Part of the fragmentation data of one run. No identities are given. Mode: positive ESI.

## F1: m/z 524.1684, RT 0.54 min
peak_list = [(120.077,886),(121.081,80),(131.047,61),(145.025,21),(149.056,85),(163.035,338),(164.039,30),(166.082,1000),(167.086,80),(365.098,33)]

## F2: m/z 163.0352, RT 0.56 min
peak_list = [(79.052,39),(89.036,275),(91.052,85),(93.068,64),(103.051,795),(105.043,46),(107.047,57),(117.031,98),(118.064,21),(119.070,26),(120.077,1000),(135.040,88)]

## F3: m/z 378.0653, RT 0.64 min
peak_list = [(89.037,27),(117.032,65),(135.041,229),(145.024,179),(158.993,25),(163.035,1000),(164.040,130),(174.988,29),(192.999,42),(218.995,44),(219.045,147),(255.012,33),(273.027,26),(297.022,28)]

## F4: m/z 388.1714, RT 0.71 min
peak_list = [(117.031,81),(123.039,149),(135.038,111),(145.025,60),(147.040,60),(163.034,285),(174.968,55),(225.050,66),(243.059,59),(252.979,56),(276.977,48),(356.148,60),(357.153,54),(388.170,1000)]

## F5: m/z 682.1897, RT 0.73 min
peak_list = [(127.049,34),(131.047,87),(149.057,329),(150.059,35),(163.036,255),(214.066,54),(296.104,22),(324.103,1000),(325.107,147),(326.103,24)]

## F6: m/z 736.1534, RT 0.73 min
peak_list = [(145.026,24),(163.036,970),(164.040,93),(185.017,30),(219.044,323),(220.045,24),(359.094,51),(377.137,39),(381.075,1000),(382.079,116),(397.041,24)]

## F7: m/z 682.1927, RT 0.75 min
peak_list = [(127.048,127),(131.046,67),(149.057,420),(150.061,47),(163.036,375),(164.040,38),(214.066,76),(279.091,29),(323.070,43),(324.104,1000),(325.109,190),(326.111,46),(341.081,39),(622.020,60)]

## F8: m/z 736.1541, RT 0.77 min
peak_list = [(163.036,761),(164.040,84),(201.036,21),(219.044,307),(359.089,36),(365.101,28),(377.140,33),(381.075,1000),(382.079,96)]

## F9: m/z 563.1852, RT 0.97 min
peak_list = [(132.078,29),(146.058,107),(147.060,24),(159.089,26),(188.068,1000),(189.073,159),(205.095,258),(206.097,36)]

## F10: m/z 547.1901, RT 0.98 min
peak_list = [(144.081,36),(146.058,92),(147.045,24),(159.092,31),(163.040,47),(188.068,1000),(189.072,151),(205.094,208),(206.098,47)]

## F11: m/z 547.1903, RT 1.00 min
peak_list = [(144.083,30),(146.058,124),(147.042,32),(159.088,27),(163.038,49),(188.068,1000),(189.071,131),(205.096,204),(206.097,31)]

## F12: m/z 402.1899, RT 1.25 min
peak_list = [(88.078,51),(123.044,301),(147.044,214),(161.058,59),(163.041,72),(164.071,60),(181.062,80),(199.075,81),(225.051,56),(243.060,51),(277.085,51),(283.097,107),(356.140,80),(402.189,1000)]

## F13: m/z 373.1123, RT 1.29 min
peak_list = [(117.030,41),(145.027,596),(146.031,135),(149.061,47),(150.060,52),(163.039,71),(177.054,1000),(178.057,155),(194.081,91)]

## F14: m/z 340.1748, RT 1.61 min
peak_list = [(114.090,171),(119.048,163),(131.048,40),(135.041,44),(142.085,286),(147.043,1000),(148.045,126),(163.037,65),(248.125,35)]

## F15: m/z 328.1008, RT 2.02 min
peak_list = [(103.053,207),(119.047,146),(123.042,130),(131.047,586),(132.049,141),(136.074,286),(147.042,1000),(148.046,131),(149.058,424),(163.037,129),(165.053,420),(182.080,141),(202.103,118),(224.087,118)]

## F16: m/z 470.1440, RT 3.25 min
peak_list = [(123.043,141),(129.068,263),(131.049,191),(147.042,790),(149.058,211),(157.064,325),(158.043,96),(175.074,1000),(176.055,170),(176.075,221),(262.109,134),(288.120,148),(296.100,356),(322.091,213)]

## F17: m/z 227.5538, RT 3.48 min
peak_list = [(81.043,273),(82.051,249),(106.052,275),(115.052,496),(119.049,258),(129.067,207),(139.053,219),(143.047,460),(147.044,668),(161.059,1000),(174.052,233),(183.089,240),(184.077,244),(211.084,310)]

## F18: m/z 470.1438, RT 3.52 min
peak_list = [(129.070,219),(131.047,93),(140.033,71),(147.042,577),(149.058,133),(157.064,334),(160.054,72),(175.074,1000),(176.056,121),(176.074,129),(288.120,121),(296.103,227),(297.109,112),(322.092,260)]

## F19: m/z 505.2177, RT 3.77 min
peak_list = [(114.053,423),(123.043,175),(131.047,272),(131.079,195),(142.048,202),(147.043,179),(149.058,433),(159.075,1000),(163.038,329),(255.064,154),(263.068,152),(309.074,656),(310.077,145),(311.088,125)]

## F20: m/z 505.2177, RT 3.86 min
peak_list = [(113.023,66),(114.054,351),(123.042,76),(127.047,53),(131.047,268),(131.080,137),(142.048,210),(149.058,276),(159.075,1000),(160.077,67),(298.103,53),(309.076,54),(322.074,55),(460.176,87)]

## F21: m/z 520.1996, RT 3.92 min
peak_list = [(123.042,674),(128.069,450),(131.048,515),(137.059,442),(149.058,450),(153.053,403),(163.037,393),(174.074,1000),(175.074,386),(283.089,296),(295.095,291),(442.162,369),(504.198,302),(520.197,920)]

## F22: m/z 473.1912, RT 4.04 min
peak_list = [(103.053,104),(123.042,110),(131.047,510),(145.058,207),(147.043,264),(149.059,443),(149.095,1000),(165.053,420),(192.065,254),(205.047,79),(220.059,90),(234.075,203),(251.102,223),(279.096,305)]

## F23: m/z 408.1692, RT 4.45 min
peak_list = [(103.052,319),(131.048,1000),(132.051,96),(149.058,794),(150.062,94),(187.005,531),(205.016,729),(206.019,79),(217.082,626),(218.995,136),(223.026,688),(237.006,145),(241.037,377),(353.071,104)]

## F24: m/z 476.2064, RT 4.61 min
peak_list = [(123.043,107),(131.048,77),(149.058,114),(153.053,50),(160.075,44),(162.090,562),(163.092,54),(174.089,95),(176.106,90),(180.113,50),(225.053,63),(243.064,61),(283.097,43),(476.206,1000)]

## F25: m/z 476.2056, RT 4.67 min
peak_list = [(123.042,207),(131.048,133),(147.041,127),(149.060,130),(153.055,123),(162.090,937),(163.092,90),(176.106,502),(289.051,112),(295.098,108),(390.172,217),(391.171,117),(474.190,140),(476.206,1000)]

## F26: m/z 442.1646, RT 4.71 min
peak_list = [(123.042,233),(131.048,127),(147.042,77),(148.073,98),(149.058,87),(160.074,87),(161.061,100),(173.060,90),(263.070,102),(269.075,76),(281.076,82),(368.148,81),(440.147,106),(442.165,1000)]

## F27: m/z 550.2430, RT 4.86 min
peak_list = [(294.110,78),(308.127,57),(320.127,179),(321.131,69),(428.148,275),(429.155,306),(430.161,128),(442.165,361),(443.170,101),(488.206,1000),(489.209,303),(490.212,56),(548.227,517),(550.242,279)]

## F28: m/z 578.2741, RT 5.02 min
peak_list = [(139.037,91),(167.068,120),(364.152,120),(472.176,391),(473.181,392),(474.186,132),(486.191,376),(487.197,161),(488.205,353),(489.209,134),(532.232,1000),(533.236,431),(534.240,94),(578.273,685)]

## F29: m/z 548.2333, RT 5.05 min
peak_list = [(119.084,81),(123.043,49),(147.078,133),(149.058,138),(177.090,1000),(178.093,135),(305.138,23),(333.116,35),(377.103,56),(467.189,57),(509.199,180)]

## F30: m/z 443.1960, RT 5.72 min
peak_list = [(123.043,268),(252.088,262),(262.084,361),(266.105,273),(317.104,383),(318.110,691),(357.160,436),(373.123,432),(373.152,409),(374.161,464),(400.116,244),(401.125,1000),(402.156,596),(403.145,576)]

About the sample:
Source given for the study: food metagenome
Mass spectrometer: maXis
Study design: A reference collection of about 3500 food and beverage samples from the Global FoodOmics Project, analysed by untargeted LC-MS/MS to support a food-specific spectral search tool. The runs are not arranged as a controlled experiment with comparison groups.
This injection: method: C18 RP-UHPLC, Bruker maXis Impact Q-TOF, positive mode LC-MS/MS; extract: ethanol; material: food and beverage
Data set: Global Foodomics dataset 3500
